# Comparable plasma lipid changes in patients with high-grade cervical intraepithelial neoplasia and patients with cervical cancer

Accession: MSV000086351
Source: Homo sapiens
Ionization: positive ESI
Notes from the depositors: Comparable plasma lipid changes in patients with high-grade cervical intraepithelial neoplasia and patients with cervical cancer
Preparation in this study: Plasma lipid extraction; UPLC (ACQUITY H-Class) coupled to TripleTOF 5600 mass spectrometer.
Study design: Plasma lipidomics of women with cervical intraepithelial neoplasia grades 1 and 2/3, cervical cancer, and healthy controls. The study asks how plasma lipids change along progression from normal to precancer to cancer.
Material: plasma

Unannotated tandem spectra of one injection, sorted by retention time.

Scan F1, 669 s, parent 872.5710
814.588;39 / 814.620;59 / 872.568;100 / 872.580;86

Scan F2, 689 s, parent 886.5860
786.587;10 / 842.537;26 / 842.561;21 / 842.574;16 / 864.562;16 / 886.578;100 / 886.590;84

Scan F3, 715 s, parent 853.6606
795.592;67 / 795.600;62 / 795.616;33 / 795.624;38 / 795.632;38 / 795.652;19 / 853.655;100 / 853.672;63

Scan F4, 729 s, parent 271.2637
58.890;8 / 271.264;100

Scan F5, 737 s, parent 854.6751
796.581;21 / 796.597;21 / 796.613;47 / 796.621;53 / 796.633;42 / 796.645;26 / 854.671;100 / 854.679;53

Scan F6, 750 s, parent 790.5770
385.265;14 / 790.570;100 / 790.586;79

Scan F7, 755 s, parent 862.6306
149.900;3 / 862.624;100 / 862.633;89 / 862.641;86

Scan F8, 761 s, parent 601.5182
601.255;7 / 601.373;7 / 601.418;11 / 601.429;19 / 601.436;19 / 601.446;15 / 601.470;19 / 601.477;34 / 601.502;50 / 601.508;77 / 601.522;97 / 601.529;100 / 601.540;42 / 601.567;8 / 601.907;7 / 601.949;11

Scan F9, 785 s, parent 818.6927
760.599;26 / 760.611;100 / 760.623;74 / 760.634;92 / 760.646;78 / 760.658;74 / 811.655;30 / 818.687;74

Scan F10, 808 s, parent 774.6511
59.073;6 / 774.641;95 / 774.653;100

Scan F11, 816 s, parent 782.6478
602.580;14 / 620.605;22 / 764.616;29 / 764.635;43 / 764.643;29 / 764.655;29 / 782.637;100 / 782.653;78

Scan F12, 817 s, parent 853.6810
853.444;7 / 853.465;11 / 853.527;11 / 853.544;11 / 853.577;15 / 853.585;18 / 853.593;29 / 853.610;15 / 853.626;18 / 853.655;56 / 853.663;100 / 853.676;67 / 853.692;66 / 853.700;49 / 853.713;37 / 853.721;15

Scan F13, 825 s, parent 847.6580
816.631;9 / 847.646;60 / 847.654;100 / 847.670;95

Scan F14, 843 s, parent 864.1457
835.649;20 / 835.657;33 / 835.669;33 / 864.139;86 / 864.151;100

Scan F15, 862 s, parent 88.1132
88.110;17 / 88.112;50 / 88.113;100 / 88.114;96 / 88.116;50 / 88.117;18

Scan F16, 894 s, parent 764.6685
764.435;7 / 764.513;7 / 764.529;11 / 764.544;18 / 764.556;18 / 764.564;25 / 764.572;25 / 764.587;15 / 764.595;11 / 764.611;18 / 764.622;18 / 764.634;26 / 764.658;52 / 764.665;100 / 764.681;52 / 764.693;22 / 764.708;19 / 764.716;11

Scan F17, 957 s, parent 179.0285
120.971;29 / 120.976;29 / 120.979;19 / 120.985;19 / 137.996;14 / 138.001;48 / 138.004;29 / 161.995;14 / 179.026;52 / 179.031;100

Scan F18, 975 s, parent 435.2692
59.063;5 / 179.023;22 / 435.264;55 / 435.270;67 / 435.276;100

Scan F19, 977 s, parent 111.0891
54.953;4 / 55.018;4 / 55.066;9 / 56.062;4 / 57.078;4 / 67.029;4 / 68.051;9 / 69.071;9 / 69.082;4 / 71.013;4 / 83.000;4 / 83.059;9 / 111.085;37 / 111.090;100

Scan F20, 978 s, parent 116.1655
72.083;6 / 74.099;100

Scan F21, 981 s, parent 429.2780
59.061;25 / 88.110;12 / 117.114;12 / 173.033;12 / 346.986;12 / 371.181;19 / 429.274;100

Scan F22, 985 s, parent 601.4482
592.929;11 / 601.440;53 / 601.447;100

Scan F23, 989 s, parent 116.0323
72.082;6 / 74.099;100

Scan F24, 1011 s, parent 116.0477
72.081;6 / 74.099;100

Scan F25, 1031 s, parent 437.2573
59.066;20 / 181.026;20 / 377.120;30 / 377.189;40 / 378.122;20 / 379.205;20 / 437.256;90 / 437.262;100

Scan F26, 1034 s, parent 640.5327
623.499;11 / 640.527;100 / 640.538;72

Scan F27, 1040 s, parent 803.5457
413.259;34 / 413.276;34 / 413.287;20 / 803.551;100

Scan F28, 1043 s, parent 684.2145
355.086;10 / 667.527;10 / 684.206;100

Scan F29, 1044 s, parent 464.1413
343.009;15 / 431.095;27 / 447.096;23 / 447.111;42 / 447.120;58 / 447.129;38 / 464.135;50 / 464.144;100

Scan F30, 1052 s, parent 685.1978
293.957;5 / 407.243;10 / 685.190;60 / 685.201;100
